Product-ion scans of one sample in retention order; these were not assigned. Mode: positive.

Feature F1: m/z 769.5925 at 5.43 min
#m/e | I(rel)
60.0838 | 26
184.0720 | 1000
185.0772 | 101
769.5956 | 257

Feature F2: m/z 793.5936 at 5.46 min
#m/e | I(rel)
86.0925 | 69
95.0487 | 23
125.0084 | 29
143.1718 | 23
146.9932 | 26
184.0712 | 1000
184.1590 | 26
185.0876 | 75
199.9627 | 29
397.3995 | 36
548.4612 | 31
612.7135 | 20
623.5162 | 23
654.5768 | 22
721.6019 | 30
725.5801 | 22
733.4678 | 34
734.4946 | 28
735.4791 | 21
781.5540 | 49

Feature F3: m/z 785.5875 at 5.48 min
#m/e | I(rel)
60.0789 | 34
86.0959 | 56
104.1089 | 21
184.0723 | 1000
184.1466 | 48
185.0734 | 119
354.3027 | 26
785.5790 | 295

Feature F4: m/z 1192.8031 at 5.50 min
#m/e | I(rel)
259.1697 | 1000
259.3148 | 36
841.5112 | 29
895.4550 | 32
897.5831 | 51
989.5768 | 48
1007.5790 | 163
1007.7308 | 21
1045.6284 | 37
1063.6528 | 265
1064.6593 | 41
1119.7104 | 112
1120.6826 | 27
1192.7917 | 169

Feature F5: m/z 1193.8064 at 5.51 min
#m/e | I(rel)
259.1674 | 1000
259.3166 | 32
260.1719 | 165
785.3461 | 64
841.3962 | 30
842.5056 | 22
899.6049 | 26
952.5204 | 22
1007.5916 | 77
1008.6001 | 109
1063.6389 | 41
1064.6416 | 152
1119.7162 | 20
1120.7097 | 86
1193.8046 | 92

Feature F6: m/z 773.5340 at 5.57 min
#m/e | I(rel)
72.0890 | 21
176.9889 | 28
184.0750 | 112
195.0021 | 1000
195.1330 | 34
579.5378 | 80
601.5073 | 68
773.5303 | 742

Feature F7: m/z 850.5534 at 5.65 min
#m/e | I(rel)
146.9833 | 27
599.5027 | 56
723.4903 | 128
782.5633 | 1000
782.6800 | 104
782.8060 | 25
782.8811 | 20
783.5523 | 90
783.6429 | 23
784.7040 | 21
850.5473 | 34

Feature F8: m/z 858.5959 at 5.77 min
#m/e | I(rel)
146.9763 | 129
156.0331 | 42
175.1370 | 90
184.9358 | 42
187.2130 | 40
211.1536 | 38
281.9934 | 84
298.1668 | 44
379.6992 | 41
411.9565 | 38
412.6660 | 49
424.8910 | 43
631.4664 | 40
639.0870 | 64
652.4966 | 38
675.5317 | 150
740.2187 | 38
756.5431 | 71
769.3334 | 37
787.7347 | 54
790.5346 | 115
799.5253 | 241
800.5180 | 60
801.8721 | 45
811.5449 | 40
830.8035 | 40
850.0134 | 43
858.5936 | 1000

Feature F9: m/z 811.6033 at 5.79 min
#m/e | I(rel)
184.0733 | 1000
184.2006 | 26
185.0724 | 206
811.5974 | 458

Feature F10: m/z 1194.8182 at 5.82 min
#m/e | I(rel)
164.0703 | 28
194.0986 | 32
196.1047 | 31
302.7444 | 65
389.7260 | 32
496.5713 | 29
563.2397 | 94
619.2889 | 33
675.3483 | 67
729.3072 | 36
730.2808 | 43
731.4310 | 68
785.3644 | 138
785.4493 | 43
787.4686 | 59
787.5275 | 51
808.6162 | 50
841.4050 | 54
896.7333 | 45
897.4822 | 115
898.4370 | 31
923.7506 | 27
953.5403 | 72
990.5958 | 42
1009.7616 | 30
1012.3553 | 28
1089.2627 | 55
1194.8175 | 1000

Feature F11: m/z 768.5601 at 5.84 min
#m/e | I(rel)
44.0526 | 22
71.0880 | 20
81.0708 | 29
97.0987 | 69
107.0883 | 37
124.0039 | 22
184.0703 | 127
201.1601 | 25
203.1778 | 34
285.2737 | 43
297.9725 | 23
330.2805 | 85
341.2978 | 151
342.2989 | 27
421.0504 | 35
463.2847 | 21
578.8387 | 65
579.5383 | 53
627.5312 | 1000
627.6934 | 37
627.7736 | 31
628.5260 | 56
628.5732 | 32

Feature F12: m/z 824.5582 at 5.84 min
#m/e | I(rel)
65.0863 | 28
67.9160 | 34
86.0913 | 31
162.9526 | 319
163.0662 | 31
184.0795 | 98
275.8635 | 30
307.2679 | 40
380.7321 | 28
432.3601 | 34
450.5168 | 73
461.0813 | 30
503.6504 | 28
506.3784 | 33
551.3990 | 56
582.3148 | 63
585.2733 | 33
611.8856 | 36
617.5151 | 53
641.5656 | 28
765.4936 | 451
766.2150 | 30
766.4919 | 101
770.9926 | 28
810.9583 | 43
816.3414 | 28
822.9095 | 50
824.5590 | 1000

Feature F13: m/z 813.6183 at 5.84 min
#m/e | I(rel)
86.0967 | 21
184.0717 | 1000
184.1427 | 56
184.1871 | 37
185.0733 | 165
185.8491 | 24
208.0002 | 32
368.0505 | 21
589.1865 | 26
591.2081 | 64
603.2244 | 22
749.5011 | 24
811.7718 | 71
813.6088 | 323

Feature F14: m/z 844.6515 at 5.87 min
#m/e | I(rel)
60.9424 | 42
71.0376 | 42
184.0726 | 364
204.1512 | 46
273.8730 | 48
316.9075 | 113
400.2580 | 43
421.9951 | 89
456.5536 | 39
457.3637 | 43
493.0115 | 59
525.1847 | 40
533.7758 | 41
565.0085 | 69
585.9411 | 47
603.9150 | 41
690.9232 | 39
696.0192 | 39
704.0844 | 46
752.4906 | 78
762.4184 | 66
776.1518 | 48
786.5916 | 1000
786.7087 | 108
787.5939 | 124
787.8952 | 42
791.4868 | 53
812.5071 | 107

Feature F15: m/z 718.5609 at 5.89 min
#m/e | I(rel)
67.0665 | 24
104.8767 | 21
116.0621 | 21
135.1101 | 53
167.8582 | 103
184.0717 | 1000
184.1202 | 86
185.0794 | 82
185.1240 | 21
238.8427 | 23
272.7331 | 21
298.0978 | 61
300.8394 | 53
319.2552 | 32
354.7270 | 22
436.2672 | 27
454.2957 | 25
577.5225 | 221
580.0310 | 34
582.3984 | 34
606.7557 | 23
607.6578 | 42
619.4467 | 22
640.0553 | 28
689.0930 | 25
695.1979 | 25
697.6527 | 24
718.5691 | 218

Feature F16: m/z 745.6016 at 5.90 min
#m/e | I(rel)
44.0518 | 110
83.0966 | 58
141.1173 | 44
184.0722 | 1000
184.1404 | 63
184.1988 | 62
185.0802 | 88
186.8808 | 35
193.8579 | 116
221.1446 | 57
226.0493 | 32
232.1872 | 32
309.2926 | 71
316.0302 | 31
383.9350 | 36
401.2064 | 31
440.5319 | 30
463.3109 | 41
500.1252 | 39
500.9184 | 33
603.4354 | 35
603.5396 | 93
604.5319 | 569
605.5591 | 61
641.9677 | 31
672.6788 | 31
727.2278 | 46
742.0483 | 39

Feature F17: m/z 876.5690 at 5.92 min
#m/e | I(rel)
79.9123 | 68
129.0239 | 73
201.1505 | 71
223.1477 | 70
310.3680 | 65
411.9083 | 66
432.0722 | 78
434.1660 | 124
482.4398 | 80
570.0084 | 106
603.5485 | 110
669.6005 | 69
680.6440 | 81
695.5779 | 152
719.9953 | 70
749.4951 | 193
766.9216 | 68
808.5734 | 1000
808.7327 | 105
808.7980 | 66
809.0955 | 89
809.2697 | 70
809.7457 | 76
810.5469 | 80
814.0834 | 67
814.2991 | 129
826.2070 | 90
870.9135 | 71

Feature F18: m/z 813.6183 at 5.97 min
#m/e | I(rel)
86.0948 | 27
124.9980 | 34
184.0725 | 1000
184.1945 | 23
185.0757 | 112
813.6151 | 443

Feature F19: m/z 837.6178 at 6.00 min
#m/e | I(rel)
98.9843 | 24
146.9879 | 26
184.0735 | 1000
185.0709 | 170
186.0997 | 20
269.1638 | 39
311.3121 | 26
374.1009 | 20
654.5119 | 25
705.0390 | 29
837.6140 | 533

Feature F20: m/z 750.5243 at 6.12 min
#m/e | I(rel)
71.0570 | 28
71.0908 | 21
88.0764 | 1000
184.8890 | 23
273.8160 | 29
344.0659 | 21
411.1066 | 21
495.2503 | 56
522.1482 | 21
551.3297 | 135
563.3616 | 29
607.3794 | 224
663.4558 | 342
664.4252 | 81
667.6905 | 31

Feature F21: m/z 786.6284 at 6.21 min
#m/e | I(rel)
86.0971 | 38
87.1020 | 40
125.0905 | 26
184.0735 | 1000
184.2002 | 27
185.0747 | 122
363.0150 | 21
786.6218 | 133

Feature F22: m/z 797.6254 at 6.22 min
#m/e | I(rel)
86.0975 | 57
184.0747 | 1000
184.1763 | 57
185.0797 | 83
215.9902 | 21
275.0022 | 32
306.8163 | 26
392.1960 | 22
466.8221 | 48
468.0027 | 23
498.0841 | 23
534.4984 | 21
608.5547 | 22
797.6181 | 352

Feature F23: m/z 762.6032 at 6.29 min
#m/e | I(rel)
86.0998 | 79
124.9985 | 47
184.0707 | 1000
184.1958 | 22
185.0727 | 114
331.8280 | 42
577.4932 | 28
580.8312 | 37
752.6238 | 42
762.5977 | 321

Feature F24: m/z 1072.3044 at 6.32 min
#m/e | I(rel)
89.0572 | 104
149.0446 | 127
221.0916 | 152
281.0527 | 126
297.0727 | 76
341.0236 | 85
355.0665 | 620
356.0696 | 151
371.0940 | 1000
415.0427 | 260
429.0789 | 470
429.1865 | 96
445.1063 | 896
445.2337 | 76
446.1254 | 195
503.0960 | 163
519.1401 | 76
519.3561 | 80
562.8404 | 80
577.1407 | 104
593.1230 | 125
737.4532 | 129
752.5144 | 73
782.2291 | 95
809.7726 | 71
875.2595 | 73
890.6247 | 134
936.4600 | 86

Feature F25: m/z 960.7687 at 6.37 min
#m/e | I(rel)
92.0709 | 25
95.0813 | 36
116.0983 | 23
180.0922 | 41
194.1998 | 67
215.8206 | 23
290.0569 | 31
306.9865 | 30
309.2776 | 407
309.3789 | 23
321.7438 | 22
353.3010 | 149
368.8643 | 29
422.8869 | 30
482.1761 | 27
566.8884 | 23
572.8688 | 26
576.0560 | 23
582.0113 | 78
606.6553 | 23
679.8049 | 28
718.7017 | 24
725.0447 | 24
756.7146 | 36
813.6578 | 23
820.9084 | 40
846.5574 | 34
960.7636 | 1000

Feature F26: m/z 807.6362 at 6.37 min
#m/e | I(rel)
56.8907 | 38
85.9954 | 57
86.0989 | 157
198.8675 | 43
236.2425 | 184
330.9793 | 46
331.0211 | 41
421.4173 | 46
427.7374 | 38
435.6851 | 39
482.1877 | 60
491.2613 | 38
525.2372 | 41
526.7263 | 41
530.2498 | 46
549.6858 | 47
562.5272 | 43
598.3103 | 38
624.5656 | 198
716.2590 | 97
725.8029 | 40
742.4255 | 90
748.5531 | 491
748.6614 | 52
748.7454 | 77
749.5659 | 52
802.5807 | 40
807.6378 | 1000

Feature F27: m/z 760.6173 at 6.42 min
#m/e | I(rel)
80.0043 | 57
87.0640 | 103
89.0693 | 37
184.0733 | 1000
184.1482 | 76
185.0731 | 105
219.0903 | 42
246.9446 | 34
254.2463 | 32
304.7870 | 32
352.6627 | 43
353.3217 | 34
425.9227 | 35
430.8517 | 49
438.0768 | 80
500.4969 | 34
593.4997 | 34
619.1860 | 37
635.4714 | 40
672.0391 | 32
695.7926 | 39
712.4634 | 32
724.7048 | 34

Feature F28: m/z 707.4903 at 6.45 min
#m/e | I(rel)
45.0450 | 1000
52.0466 | 129
78.0431 | 122
110.0591 | 192
120.9835 | 129
123.9459 | 111
137.0729 | 119
167.1976 | 120
169.0447 | 140
176.8094 | 122
177.1230 | 178
184.0390 | 149
218.7936 | 199
286.0014 | 139
300.1875 | 123
319.2239 | 151
333.9749 | 121
399.1840 | 119
417.3246 | 198
417.4064 | 119
500.5236 | 133
537.3911 | 149
587.0386 | 149
592.5769 | 119
602.9416 | 142
604.9208 | 139
614.9758 | 119
667.2243 | 149

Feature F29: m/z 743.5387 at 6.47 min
#m/e | I(rel)
57.0663 | 409
61.9692 | 85
68.0335 | 82
127.8334 | 83
145.1307 | 210
146.9835 | 142
164.0100 | 1000
164.1017 | 95
165.0083 | 447
187.8221 | 91
196.0263 | 98
335.7826 | 93
443.7931 | 84
492.3434 | 81
493.3129 | 91
574.4420 | 97
580.5251 | 197
580.5986 | 84
601.5317 | 142
601.6303 | 104
602.5203 | 480
631.2644 | 79
642.9943 | 84
699.5064 | 201
700.4741 | 334
725.6106 | 94
736.7844 | 98
743.5354 | 981

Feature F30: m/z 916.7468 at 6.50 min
#m/e | I(rel)
81.8756 | 32
136.0490 | 38
143.8958 | 31
203.0136 | 29
213.8931 | 30
215.9901 | 37
294.2110 | 28
301.2800 | 28
309.2748 | 1000
309.3656 | 105
310.2069 | 48
323.1372 | 29
354.2948 | 82
387.7680 | 41
438.4379 | 33
485.3975 | 82
489.8283 | 41
548.2062 | 34
617.5953 | 51
629.8955 | 34
660.6523 | 36
676.0518 | 32
679.3506 | 39
736.5209 | 46
790.5259 | 32
878.2243 | 41
905.0640 | 31
916.7486 | 812

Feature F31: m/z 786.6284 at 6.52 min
#m/e | I(rel)
141.1859 | 37
156.0985 | 26
166.1052 | 28
184.0760 | 1000
184.1417 | 57
184.1725 | 71
185.8939 | 30
227.1969 | 35
250.0032 | 30
302.8348 | 28
305.2989 | 24
336.2905 | 102
336.3508 | 26
344.0118 | 24
403.0510 | 35
414.7741 | 31
414.8960 | 27
433.3879 | 26
445.6833 | 35
453.9676 | 29
506.2938 | 24
548.2445 | 27
583.1916 | 27
622.1393 | 40
626.1375 | 28
669.7894 | 24
682.4131 | 26
757.6047 | 26

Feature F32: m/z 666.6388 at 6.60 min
#m/e | I(rel)
52.0509 | 37
83.9782 | 37
139.8716 | 43
157.9199 | 40
197.9697 | 43
250.7324 | 40
253.7705 | 37
253.9993 | 37
278.2206 | 47
278.8961 | 302
311.2960 | 868
318.0966 | 37
339.3380 | 44
340.2558 | 37
428.2119 | 64
433.2443 | 46
463.9750 | 36
522.4761 | 76
568.6880 | 46
595.3492 | 51
597.1586 | 40
607.8035 | 37
625.3320 | 37
640.5055 | 38
666.6419 | 1000

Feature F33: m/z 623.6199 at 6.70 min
#m/e | I(rel)
40.9634 | 64
40.9748 | 44
41.9224 | 40
59.0607 | 1000
59.0835 | 157
68.8902 | 110
85.1031 | 64
94.9537 | 43
131.0672 | 60
134.8960 | 53
177.1078 | 43
181.9489 | 44
233.0647 | 70
246.2318 | 40
269.0467 | 41
288.8949 | 62
302.3571 | 59
315.0905 | 58
320.1932 | 243
360.0141 | 41
387.4167 | 90
456.2806 | 77
467.9528 | 41
473.3988 | 53
499.4026 | 59
524.7901 | 46
524.9666 | 69
589.0172 | 50

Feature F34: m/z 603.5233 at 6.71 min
#m/e | I(rel)
60.0792 | 147
111.1401 | 81
115.0434 | 82
158.9533 | 88
182.9659 | 106
195.8977 | 90
206.0768 | 88
258.2187 | 88
260.2442 | 81
276.2457 | 142
326.9269 | 205
334.0193 | 81
368.1623 | 148
433.9493 | 84
448.8541 | 96
459.5413 | 103
460.8696 | 209
460.9461 | 88
472.4325 | 95
478.3987 | 96
533.4847 | 81
585.3651 | 105
601.8564 | 81
603.5189 | 1000

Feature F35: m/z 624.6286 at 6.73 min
#m/e | I(rel)
59.0609 | 1000
83.0890 | 250
181.9177 | 69
182.0421 | 69
323.2801 | 124
328.0389 | 102
340.1443 | 74
378.9367 | 131
378.9819 | 81
403.0031 | 83
482.0993 | 74
492.7685 | 124
511.9732 | 76
513.2998 | 81
532.2690 | 82
558.4073 | 69
565.5449 | 212
581.8453 | 68
586.8998 | 68

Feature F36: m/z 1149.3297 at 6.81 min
#m/e | I(rel)
169.0485 | 184
222.0837 | 329
269.0036 | 372
281.0513 | 672
283.0470 | 157
299.0765 | 164
342.0196 | 521
355.0673 | 995
356.0724 | 713
356.1780 | 148
357.0512 | 686
371.0970 | 693
372.1021 | 826
374.1094 | 323
415.0280 | 195
429.0759 | 1000
430.0876 | 643
431.0929 | 371
445.1186 | 423
446.1109 | 282
447.1052 | 554
503.0994 | 332
504.0943 | 155
580.1281 | 203
580.1636 | 201
1067.3193 | 378
1113.2760 | 223
1114.2924 | 177

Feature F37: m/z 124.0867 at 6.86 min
#m/e | I(rel)
42.0332 | 1000
42.0513 | 231
53.0369 | 449
81.8908 | 132
95.1271 | 121
105.0488 | 120
124.0835 | 980

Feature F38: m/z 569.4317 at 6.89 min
#m/e | I(rel)
41.0058 | 618
58.0799 | 742
69.1001 | 540
105.8983 | 539
117.9011 | 628
150.1543 | 554
166.1889 | 551
183.8138 | 564
241.1385 | 763
270.0873 | 742
312.3181 | 1000
356.8283 | 541
369.1620 | 629
384.1500 | 550
440.3049 | 523
444.3254 | 504
450.2297 | 631
506.5543 | 592
508.6771 | 561
522.4630 | 584
530.5378 | 509
559.5062 | 584

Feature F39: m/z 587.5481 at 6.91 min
#m/e | I(rel)
60.0854 | 44
75.0236 | 35
196.8622 | 50
197.1063 | 74
197.1382 | 47
211.0374 | 36
212.0232 | 33
233.8182 | 35
365.9774 | 34
408.6854 | 39
450.4885 | 33
455.9892 | 33
462.7482 | 35
496.1497 | 121
520.6005 | 35
535.4230 | 44
555.6951 | 33
557.6331 | 35
571.9393 | 33
587.5485 | 1000

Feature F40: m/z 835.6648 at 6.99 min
#m/e | I(rel)
146.9885 | 75
150.0147 | 37
171.2021 | 35
211.2038 | 53
248.8706 | 42
350.8207 | 37
430.7010 | 37
436.9584 | 42
461.3404 | 42
496.8407 | 45
501.9386 | 42
515.1794 | 55
533.1493 | 37
576.7548 | 50
580.9313 | 39
596.5131 | 37
652.6140 | 160
652.7614 | 37
706.5876 | 37
716.5374 | 37
717.6050 | 95
750.0507 | 48
762.0544 | 37
776.5792 | 561
776.7104 | 68
776.8895 | 45
778.2195 | 44
835.6700 | 1000

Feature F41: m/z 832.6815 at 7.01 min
#m/e | I(rel)
93.1104 | 141
133.0812 | 108
143.0419 | 70
221.1358 | 122
282.2789 | 105
284.1591 | 115
322.0328 | 89
344.0012 | 197
351.1332 | 71
365.9908 | 102
372.8571 | 71
420.8047 | 83
461.2790 | 102
573.6164 | 90
579.6442 | 77
616.5900 | 214
634.6317 | 103
652.6077 | 1000
653.5058 | 142
653.6147 | 180
667.9023 | 71
670.6270 | 660
676.7375 | 71
722.9034 | 75
725.3380 | 77
767.0728 | 103
806.6265 | 83
813.7576 | 91

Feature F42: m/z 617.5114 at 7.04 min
#m/e | I(rel)
102.9767 | 29
107.9414 | 28
201.7699 | 33
211.0871 | 27
231.2427 | 28
234.0991 | 30
265.1580 | 55
265.1904 | 30
306.2526 | 33
358.2621 | 36
376.0477 | 33
381.9915 | 30
386.8739 | 27
400.2289 | 109
418.6624 | 30
472.5488 | 33
480.4232 | 33
503.1214 | 33
504.3849 | 43
504.5658 | 30
568.7427 | 28
593.0667 | 27
617.5108 | 1000

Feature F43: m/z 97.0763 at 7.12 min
#m/e | I(rel)
56.0501 | 1000
56.0750 | 169
92.0828 | 123
97.0773 | 726

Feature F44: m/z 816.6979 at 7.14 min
#m/e | I(rel)
50.0766 | 28
86.0966 | 75
104.1103 | 34
139.1389 | 45
153.0582 | 57
184.0720 | 1000
184.1210 | 143
184.1980 | 29
185.0697 | 37
215.9687 | 29
223.0022 | 28
242.0493 | 29
257.9413 | 39
295.7509 | 31
323.9425 | 32
348.1366 | 41
420.4391 | 33
474.8995 | 28
487.9619 | 42
546.0338 | 32
595.3074 | 30
636.6055 | 31
644.1311 | 84
654.6254 | 133
661.8328 | 32
742.4868 | 34
764.2119 | 35
816.6996 | 161

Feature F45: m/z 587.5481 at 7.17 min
#m/e | I(rel)
59.0596 | 121
97.0874 | 32
122.1553 | 38
183.8833 | 37
216.0910 | 38
236.9026 | 35
242.1568 | 37
291.9189 | 32
319.3375 | 35
334.3111 | 46
336.1728 | 35
346.1118 | 34
395.7281 | 32
397.2888 | 65
403.8690 | 40
469.4800 | 47
497.0075 | 46
506.5808 | 35
538.7247 | 32
561.1113 | 35
581.3192 | 46
587.5482 | 1000

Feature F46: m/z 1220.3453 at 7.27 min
#m/e | I(rel)
295.1015 | 82
296.2921 | 106
297.0799 | 109
341.0177 | 234
353.1266 | 102
355.0724 | 359
355.1492 | 90
371.1016 | 1000
371.2215 | 248
371.2711 | 110
372.1076 | 138
429.0900 | 985
429.1895 | 107
431.2373 | 91
445.1160 | 591
445.1673 | 166
446.1168 | 84
446.1569 | 82
446.4414 | 90
503.1086 | 408
503.1858 | 78
504.0747 | 111
519.1308 | 290
520.1023 | 110
1118.6333 | 91
1119.6772 | 92
1128.1031 | 78
1185.3029 | 138

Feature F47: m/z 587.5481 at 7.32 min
#m/e | I(rel)
76.0122 | 69
146.8198 | 80
153.8886 | 68
207.8205 | 81
219.7798 | 112
255.2000 | 69
278.8390 | 69
318.3933 | 100
351.1978 | 75
357.2258 | 130
359.7754 | 81
373.8013 | 125
379.7554 | 76
383.4134 | 68
409.2431 | 81
434.3693 | 77
440.9664 | 94
451.9504 | 75
453.0377 | 107
504.4174 | 69
555.7347 | 71
587.5477 | 1000

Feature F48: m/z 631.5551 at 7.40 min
#m/e | I(rel)
64.0856 | 101
81.9481 | 100
86.1055 | 352
88.0696 | 94
90.9733 | 291
144.1629 | 96
176.9474 | 100
211.8727 | 180
232.9058 | 116
238.1599 | 140
328.6530 | 117
335.7517 | 101
353.9051 | 94
356.1130 | 248
383.3460 | 101
429.1374 | 161
433.3640 | 108
493.9250 | 118
500.9596 | 101
503.5600 | 124
517.2115 | 379
539.5383 | 94
541.1936 | 142
574.3599 | 116
586.6383 | 210
631.5617 | 1000

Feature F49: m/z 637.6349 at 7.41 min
#m/e | I(rel)
45.0412 | 1000
108.9647 | 132
177.1047 | 577
177.1268 | 403
226.9404 | 430
256.2472 | 224
309.3194 | 219
310.3142 | 734
313.2581 | 154
316.3166 | 225
316.3746 | 203
327.3505 | 301
347.4225 | 119
417.2302 | 122
420.3316 | 105
481.2423 | 112
484.4865 | 115
485.1187 | 123
494.4624 | 153
524.3120 | 121
530.5034 | 113
551.8159 | 122
563.6450 | 111
584.3840 | 132
593.5914 | 859
594.5780 | 203
606.8268 | 114

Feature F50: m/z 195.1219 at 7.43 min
#m/e | I(rel)
43.0525 | 348
45.0366 | 1000
45.0558 | 247
73.8985 | 66
92.9374 | 84
107.0595 | 172
108.0820 | 83
116.9670 | 493
117.0047 | 150
122.0094 | 59
178.2103 | 82
179.8012 | 129

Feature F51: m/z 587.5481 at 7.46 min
#m/e | I(rel)
40.9609 | 34
74.0466 | 39
146.0250 | 64
162.1482 | 37
177.8194 | 31
191.1514 | 34
213.9934 | 34
243.0874 | 31
283.1044 | 34
327.0515 | 34
338.3781 | 49
417.1246 | 36
422.4561 | 33
435.4085 | 78
458.1263 | 40
497.8659 | 30
508.7941 | 30
549.7937 | 30
569.5110 | 42
569.5859 | 55
572.0635 | 97
587.5531 | 1000

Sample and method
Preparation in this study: Urine frozen at -80 C; analysed by Q-TOF LC-MS/MS in positive mode; pooled group samples injected at two volumes.
Study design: Urine metabolomics of patients with minimal change disease and focal segmental glomerulosclerosis compared with healthy controls, to understand glomerular disease pathophysiology. These runs are pooled urine samples per group acquired for MS/MS in positive mode.
Sample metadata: run type: pooled QC; method: Q-TOF LC-MS/MS positive mode
Study: Metabolomics Workbench ST000329 - GNPS - Minimal change disease and focal segmental sclerosis in urine
